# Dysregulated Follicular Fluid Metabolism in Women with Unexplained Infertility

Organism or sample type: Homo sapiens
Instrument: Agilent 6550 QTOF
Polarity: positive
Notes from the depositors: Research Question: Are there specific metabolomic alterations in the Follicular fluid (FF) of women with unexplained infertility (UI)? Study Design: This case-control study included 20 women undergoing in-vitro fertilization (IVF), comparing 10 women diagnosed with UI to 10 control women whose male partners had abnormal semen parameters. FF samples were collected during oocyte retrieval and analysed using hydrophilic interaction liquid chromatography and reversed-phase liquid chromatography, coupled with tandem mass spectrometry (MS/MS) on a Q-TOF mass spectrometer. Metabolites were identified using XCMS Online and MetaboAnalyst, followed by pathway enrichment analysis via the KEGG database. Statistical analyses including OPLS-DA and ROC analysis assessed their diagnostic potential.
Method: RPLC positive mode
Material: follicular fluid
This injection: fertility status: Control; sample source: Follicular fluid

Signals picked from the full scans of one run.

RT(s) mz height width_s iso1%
1227 172.0142 2.0e3 121 -
1227 100.0373 9.9e2 175 -
1227 153.0549 6.1e2 26 -
1227 235.0732 5.7e2 25 -
1227 157.9694 5.3e2 19 -
1227 100.9552 4.7e2 16 -
1227 107.0243 4.4e2 17 -
1227 207.1349 3.9e2 13 -
1227 145.0997 3.7e2 15 -
1227 164.0695 2.5e2 7 -
1229 171.0594 6.6e2 22 -
1229 102.0533 4.6e2 47 -
1231 147.0489 1.4e3 18 -
1231 143.0680 6.2e2 22 -
1231 183.0988 5.3e2 26 -
1231 183.9107 5.0e2 23 -
1231 143.9570 3.8e2 36 -
1232 281.2433 5.5e2 217 -
1232 245.0985 5.0e2 27 -
1232 122.0944 4.8e2 22 -
1232 243.1027 4.5e2 9 -
1232 383.3257 3.8e2 23 -
1232 235.0899 3.6e2 9 -
1235 120.0887 8.6e2 21 -
1235 167.0677 7.6e2 27 -
1235 194.0099 4.4e2 75 -
1235 225.1077 3.7e2 18 -
1235 334.9064 3.6e2 39 -
1235 334.9444 3.6e2 7 -
1235 482.6302 3.4e2 48 -
1236 189.0328 1.0e3 85 -
1236 154.9880 6.4e2 54 -
1236 208.9805 6.1e2 95 -
1236 215.0560 5.4e2 37 -
1236 131.0838 5.2e2 65 -
1236 310.3066 4.8e2 65 -
1236 133.0620 4.6e2 40 -
1236 174.0721 4.5e2 14 -
1236 148.0574 4.4e2 31 -
1238 259.0536 8.9e2 33 -
1238 215.0141 4.6e2 47 -
1238 117.0685 4.3e2 25 -
1238 101.0583 4.3e2 23 -
1238 148.0011 3.9e2 22 -
1238 255.1551 3.4e2 11 -
1238 126.9662 3.4e2 24 -
1241 195.0857 7.3e2 14 -
1241 114.0542 5.5e2 9 -
1241 262.9276 3.4e2 9 -
1241 219.0189 2.6e2 16 -
1243 134.0589 6.4e2 65 -
1243 147.9458 3.9e2 12 -
1243 185.0244 3.0e2 23 -
1243 297.2381 2.8e2 10 -
1244 137.0664 2.2e3 227 -
1244 117.9898 6.5e2 16 -
1244 195.1334 6.1e2 42 -
1244 213.0714 4.9e2 38 -
1244 334.0177 4.3e2 20 -
1244 170.9901 2.9e2 14 -
1247 165.0549 7.4e2 30 -
1247 169.0484 6.6e2 178 -
1247 114.9646 4.2e2 25 -
1247 420.6545 4.1e2 29 -
1247 362.8599 3.3e2 21 -
1248 136.0386 5.4e2 30 -
1248 301.9627 4.0e2 37 -
1248 189.0645 3.6e2 9 -
1248 237.0655 3.5e2 18 -
1248 143.0783 3.2e2 17 -
1248 313.2690 3.1e2 25 -
1249 173.0097 7.7e2 27 -
1249 174.0579 6.8e2 16 -
1249 138.0235 6.6e2 34 -
1249 158.0162 6.0e2 97 -
1249 250.9835 4.6e2 25 -
1249 241.9524 3.9e2 9 -
1249 269.2421 3.4e2 14 -
1249 542.5879 3.1e2 26 -
1249 145.1028 3.0e2 17 -
1250 100.0739 5.3e3 12 15
1250 148.0441 6.2e2 7 -
1250 155.0680 5.5e2 56 -
1250 510.8331 4.2e2 30 -
1250 205.0829 3.4e2 25 -
1252 108.0478 1.1e3 15 -
1252 120.0865 9.7e2 11 -
1252 200.0903 8.4e2 129 -
1252 197.0751 5.2e2 21 -
1252 211.0835 4.6e2 38 -
1252 216.0610 4.5e2 14 -
1252 223.0915 4.2e2 15 -
1255 146.9938 1.0e3 57 -
1255 120.0485 9.3e2 35 -
1255 138.9614 5.8e2 14 -
1255 258.9650 5.2e2 50 -
1255 236.0717 3.7e2 16 -
1255 199.9736 2.4e2 8 -
1256 333.1003 6.0e2 91 -
1256 165.0612 5.3e2 20 -
1256 357.0561 5.1e2 18 -
1256 231.0803 5.0e2 11 -
1256 147.1140 3.7e2 35 -
1256 146.9765 3.6e2 10 -
1256 255.2284 3.6e2 25 -
1256 312.7706 3.2e2 13 -
1256 262.9260 3.0e2 10 -
1259 119.0572 1.1e3 12 -
1259 153.0526 7.2e2 19 -
1259 157.9692 5.4e2 16 -
1259 148.0008 4.6e2 32 -
1259 195.0031 4.1e2 30 -
1259 103.0527 3.3e2 29 -
1260 119.1038 2.5e3 360 -
1260 235.0711 6.6e2 58 -
1260 121.0994 5.4e2 200 -
1260 159.0631 5.2e2 13 -
1260 259.0788 3.8e2 20 -
1260 133.0148 3.7e2 18 -
1261 146.0678 8.8e2 8 -
1261 120.0889 7.8e2 15 -
1261 188.0659 7.1e2 48 -
1261 131.9810 6.7e2 72 -
1261 209.1137 5.3e2 126 -
1261 206.0985 4.5e2 76 -
1261 236.1455 3.7e2 35 -
1261 360.8628 2.9e2 14 -
1262 153.0621 5.4e2 27 -
1262 345.0215 4.8e2 7 -
1262 145.0996 3.4e2 12 -
1263 172.0027 9.6e2 30 -
1263 254.8200 5.2e2 20 73
1263 135.9666 5.2e2 32 -
1263 256.8170 4.9e2 166 -
1263 165.0165 4.4e2 27 -
1265 161.0567 7.8e2 13 -
1265 114.0604 6.4e2 11 -
1265 267.0782 6.1e2 68 -
1265 101.0585 4.3e2 7 -
1265 314.7750 4.0e2 29 -
1265 165.1246 3.6e2 21 -
1265 207.0604 3.2e2 12 -
1266 211.0572 8.2e2 68 -
1266 181.0815 7.4e2 12 -
1266 116.9709 5.0e2 64 -
1266 246.0734 4.5e2 39 -
1266 190.1228 4.4e2 7 -
1266 476.6142 4.3e2 31 -
1266 150.0730 4.1e2 28 -
1266 196.8602 3.1e2 12 -
1266 171.0995 2.8e2 12 -
1267 250.9823 6.1e2 105 -
1267 143.0685 5.6e2 25 -
1267 149.9441 4.9e2 11 -
1267 114.9656 4.3e2 36 -
1267 275.9766 3.3e2 19 -
1267 212.0676 3.0e2 11 -
1268 101.0812 5.3e2 12 -
1268 254.0843 5.1e2 55 -
1268 175.0879 4.2e2 20 -
1271 167.0682 5.5e2 25 -
1271 123.1145 4.7e2 21 -
1271 207.1349 4.6e2 18 -
1271 127.9772 3.9e2 26 -
1271 100.5311 3.7e2 9 -
1271 191.1026 3.5e2 9 -
1271 235.1286 3.5e2 18 -
1271 160.9717 3.4e2 16 -
1272 157.0502 7.7e2 33 -
1272 100.9551 5.8e2 14 -
1272 197.0757 5.4e2 43 -
1272 219.0961 4.8e2 24 -
1272 179.9882 4.8e2 81 -
1272 109.0260 3.3e2 7 -
1273 259.0548 7.5e2 15 -
1273 161.0109 5.3e2 93 -
1273 251.0870 5.2e2 115 -
1273 150.9817 4.8e2 37 -
1273 213.0665 4.2e2 7 -
1273 190.0472 3.9e2 13 -
1274 231.0484 5.6e2 75 -
1274 171.9796 4.9e2 75 -
1275 101.0207 6.9e2 9 -
1275 155.0679 6.3e2 11 -
1275 138.9615 5.7e2 65 -
1275 239.0124 5.4e2 21 -
1275 183.0991 5.4e2 68 -
1275 117.0707 4.7e2 11 -
1275 182.0641 3.5e2 13 -
1275 143.1052 2.9e2 17 -
1275 164.0709 2.8e2 17 -
1277 165.1252 2.7e2 17 -
1279 120.0877 1.0e3 45 -
1279 197.0290 7.8e2 16 -
1279 166.0481 5.8e2 100 -
1279 236.0653 5.2e2 31 -
1279 219.1130 4.8e2 29 -
1279 221.0741 4.2e2 58 -
1279 106.0846 3.9e2 24 -
1279 258.9257 3.8e2 21 -
